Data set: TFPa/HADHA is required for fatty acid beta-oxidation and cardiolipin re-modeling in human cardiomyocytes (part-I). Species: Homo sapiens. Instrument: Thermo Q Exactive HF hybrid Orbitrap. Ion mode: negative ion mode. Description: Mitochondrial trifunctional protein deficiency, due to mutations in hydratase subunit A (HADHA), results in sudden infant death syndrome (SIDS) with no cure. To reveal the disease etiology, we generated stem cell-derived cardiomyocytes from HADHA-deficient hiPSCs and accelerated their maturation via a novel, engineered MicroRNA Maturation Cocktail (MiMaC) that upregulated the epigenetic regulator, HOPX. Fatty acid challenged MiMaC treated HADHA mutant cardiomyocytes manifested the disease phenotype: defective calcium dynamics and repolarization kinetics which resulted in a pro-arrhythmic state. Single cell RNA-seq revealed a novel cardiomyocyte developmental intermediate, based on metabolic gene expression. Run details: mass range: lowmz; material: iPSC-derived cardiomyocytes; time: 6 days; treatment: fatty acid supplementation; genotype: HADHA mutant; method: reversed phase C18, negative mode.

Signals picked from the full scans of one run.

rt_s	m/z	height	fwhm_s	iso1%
749	359.1713	1.4e5	23	-
749	265.1480	2.1e5	15	-
749	257.1394	2.0e5	4	-
749	312.1720	1.5e5	10	-
749	231.0871	1.2e5	5	-
750	269.2487	5.9e5	34	-
750	241.2170	5.1e5	46	-
750	339.2000	4.9e5	39	-
750	409.2913	3.0e5	19	-
750	158.9853	2.9e5	24	-
750	379.1975	2.8e5	18	-
750	212.0900	2.5e5	6	-
750	245.1030	2.5e5	12	-
750	201.0763	2.0e5	4	-
750	315.1451	1.5e5	9	-
750	228.2048	1.5e5	15	-
750	409.2083	1.3e5	3	-
750	331.1399	1.3e5	7	-
750	321.1555	2.5e5	29	-
751	417.3223	3.9e5	33	-
751	259.1188	3.6e5	36	-
751	215.0918	2.8e5	25	-
751	405.3039	1.8e5	4	-
751	158.9661	1.8e5	5	-
751	375.2025	1.7e5	17	-
751	389.1817	1.5e5	2	-
752	239.0956	6.9e5	34	-
752	171.1381	6.6e5	37	-
752	155.0704	5.7e5	42	-
752	212.0201	5.4e5	6	-
752	290.9689	4.9e5	31	11
752	465.3263	2.5e5	4	-
752	217.0282	2.3e5	19	-
752	345.1556	1.8e5	21	-
752	331.1763	1.8e5	4	-
752	225.1129	1.5e5	4	-
752	269.1395	1.4e5	4	-
752	335.0515	1.4e5	4	-
752	185.1540	1.3e5	5	-
752	453.2343	1.3e5	8	-
752	102.9307	7.4e5	9	-
752	257.9472	3.1e5	24	-
752	100.9247	2.4e5	4	-
752	185.0812	2.1e5	33	-
752	291.1450	2.0e5	2	-
752	326.1875	1.9e5	4	-
752	407.1920	1.8e5	13	-
752	213.1855	1.7e5	2	-
752	421.2077	1.5e5	2	-
752	195.1020	1.4e5	4	-
753	211.2267	1.3e5	5	-
753	100.9284	1.8e5	4	-
754	201.9932	1.9e5	9	-
754	143.1067	1.7e5	16	-
754	405.2130	1.6e5	8	-
754	102.9307	1.0e6	2	-
754	151.0390	3.6e5	44	-
754	199.1699	3.0e5	29	-
754	117.9179	2.7e5	14	-
754	100.9143	2.5e5	6	-
754	287.1145	2.2e5	16	-
754	473.2179	1.3e5	10	-
755	158.9667	3.0e5	6	-
755	201.9569	2.5e5	10	-
755	129.0545	2.3e5	38	-
755	212.9260	1.8e5	2	-
755	115.0389	1.4e5	6	-
755	161.9126	3.3e5	14	-
755	146.9859	2.3e5	31	-
755	135.0347	1.8e5	3	-
755	290.0286	1.7e5	6	-
755	465.2340	1.4e5	6	-
755	289.9994	1.3e5	5	-
755	381.3738	1.2e5	5	-
756	202.0296	2.0e5	9	-
756	204.9400	1.2e5	12	-
756	100.9282	1.4e5	2	-
756	185.9618	1.3e5	3	-
757	285.9998	2.4e5	11	-
757	435.3311	1.5e5	4	-
757	212.0218	2.8e5	5	-
757	274.1814	1.7e5	4	-
757	245.9836	1.7e5	7	-
758	185.9105	4.3e5	9	-
758	136.8905	3.8e5	10	-
758	121.0283	3.0e5	37	-
758	244.9529	2.5e5	5	-
758	135.8937	2.1e5	7	-
758	277.1294	1.4e5	3	-
758	273.1346	3.5e5	32	-
758	201.8585	3.1e5	8	-
758	289.1292	2.1e5	2	-
758	153.8676	1.6e5	6	-
758	577.4149	1.4e5	5	-
758	201.1128	1.3e5	3	-
759	273.9788	8.6e5	8	6
759	263.9499	7.7e5	31	-
759	227.2014	7.6e5	45	-
759	387.9561	5.2e5	8	27
759	286.0363	4.8e5	10	-
759	297.2436	3.7e5	36	-
759	226.0902	3.4e5	30	-
759	259.9007	3.3e5	10	-
759	339.2329	3.2e5	43	38
759	294.1794	3.0e5	7	-
759	143.0703	2.7e5	17	-
759	187.0968	2.3e5	2	-
759	465.3258	2.2e5	2	-
759	142.9431	2.2e5	9	-
759	253.2173	2.1e5	2	-
759	301.1658	1.9e5	5	-
759	379.2796	1.8e5	2	-
759	481.3309	1.8e5	3	-
759	113.9250	1.7e5	4	-
759	271.2281	1.7e5	6	-
759	453.2345	1.7e5	3	-
759	198.8637	1.6e5	3	-
759	175.0604	1.6e5	5	-
759	311.1353	1.5e5	9	-
759	331.2674	1.5e5	7	-
759	301.2175	1.4e5	2	-
759	417.2132	1.4e5	4	-
759	138.0186	1.3e5	8	-
759	363.1667	1.3e5	2	-
759	185.1176	1.3e5	3	-
759	202.9390	1.3e5	6	-
759	218.9308	2.8e5	6	-
759	174.9696	2.3e5	3	-
759	228.9807	2.0e5	10	-
759	256.9064	1.8e5	4	-
759	274.0152	1.6e5	9	-
760	450.3151	1.7e5	10	-
760	338.9457	1.6e5	2	-
760	301.9116	1.5e5	3	-
760	174.9332	3.0e5	9	-
760	100.9134	2.6e5	10	-
760	158.8913	2.6e5	4	-
760	173.0812	1.8e5	8	-
760	165.0183	1.3e5	3	-
761	216.9336	8.1e5	7	-
761	272.0962	5.0e5	5	19
761	298.1299	3.5e5	5	-
761	220.0197	3.3e5	2	-
761	145.0495	3.2e5	5	-
761	132.9662	3.1e5	3	-
761	128.0341	2.7e5	9	-
761	595.0481	2.6e5	2	51
761	159.9382	1.7e5	4	-
761	111.0188	1.7e5	5	-
761	132.9223	1.7e5	3	-
761	178.0613	1.6e5	3	-
761	130.9506	1.6e5	2	-
761	254.9578	1.5e5	2	-
761	255.0726	1.5e5	3	-
761	117.0182	1.2e5	3	-
761	344.1354	5.1e5	6	26
761	166.0321	4.5e5	5	-
761	256.9734	3.5e5	3	-
761	159.9852	2.7e5	3	-
761	302.0886	2.4e5	5	-
761	173.0060	1.9e5	1	-
761	341.1089	1.8e5	3	-
761	155.0007	1.8e5	4	-
762	157.0109	7.4e5	3	-
762	142.9950	6.7e5	2	-
762	226.9627	5.1e5	4	-
762	154.9952	3.2e5	3	-
762	102.9555	3.0e5	2	-
762	188.9710	2.3e5	2	-
762	170.0062	2.1e5	2	-
762	307.0025	2.0e5	1	-
762	376.9534	1.7e5	1	-
762	118.9683	1.4e5	5	-
762	330.9637	1.0e6	2	-
762	412.9669	1.0e6	2	-
762	202.9868	8.5e5	3	-
762	508.9853	7.7e5	1	-
762	299.0063	4.4e5	3	-
762	248.9603	4.3e5	1	-
762	129.9746	4.2e5	3	-
762	284.9905	3.7e5	2	-
762	125.0420	3.5e5	2	-
762	220.9599	3.5e5	3	-
762	427.0181	2.5e5	1	-
762	100.9353	2.4e5	10	-
762	441.0343	2.1e5	2	-
762	270.9750	2.1e5	2	-
762	266.9630	2.1e5	2	-
762	466.9732	1.9e5	1	-
762	348.9661	1.7e5	2	-
762	308.9662	1.7e5	2	-
763	387.0263	8.6e5	2	-
763	455.0136	6.5e5	2	-
763	240.9784	5.8e5	10	-
763	291.0438	4.8e5	2	-
763	156.9898	4.3e5	2	-
763	201.0249	4.2e5	3	-
763	398.9875	3.5e5	2	-
763	331.0001	3.3e5	3	-
763	384.9718	2.7e5	2	-
763	413.0032	2.6e5	2	-
763	316.9850	2.6e5	2	-
763	373.0469	2.4e5	3	-
763	452.9564	2.2e5	2	-
763	480.9901	2.2e5	2	-
763	174.9538	2.1e5	2	-
763	187.0090	1.9e5	2	-
763	166.9929	1.8e5	2	-
763	248.9969	1.5e5	2	-
763	390.9690	1.5e5	2	-
763	370.9532	1.4e5	2	-
763	464.9591	1.4e5	2	-
763	495.0062	1.3e5	3	-
764	116.9332	8.7e5	3	-
764	212.0159	6.1e5	3	-
764	316.1042	4.8e5	9	-
764	123.9009	3.7e5	5	-
764	212.0555	2.4e5	3	-
764	329.1914	1.4e5	6	-
764	135.0347	1.3e5	8	-
764	256.0829	1.7e5	3	-
764	359.1535	1.6e5	7	-
764	396.9717	1.6e5	10	-
764	125.8989	1.4e5	3	-
765	244.9532	1.5e5	3	-
765	200.9447	1.3e5	8	-
766	212.0184	6.9e5	19	-
766	107.0238	2.2e5	10	-
766	282.9482	1.6e5	5	-
766	394.2632	1.3e5	4	-
766	200.8584	3.1e5	6	-
766	198.8965	2.4e5	9	-
766	431.1928	1.2e5	8	-
767	212.0521	1.5e5	4	-
767	329.0207	1.3e5	9	-
768	134.8935	8.1e5	4	-
768	283.9689	4.2e5	10	-
768	200.8924	2.2e5	11	-
768	118.0035	1.7e5	9	-
768	212.9255	1.4e5	4	-
768	118.9230	1.3e5	10	-
768	212.0149	5.1e5	4	-
768	411.0238	1.3e5	11	-
769	109.0395	2.9e5	11	-
769	208.3533	1.3e5	9	-
770	122.0347	2.0e5	7	-
770	450.9802	1.2e5	10	-
770	212.1344	4.0e5	16	-
771	117.9275	5.0e5	8	-
772	212.1278	4.5e5	4	-
773	212.9275	1.5e5	6	-
774	141.0000	4.4e5	9	-
777	212.0155	5.6e5	3	-
778	120.0555	4.2e5	19	-
778	106.0398	5.0e5	20	-
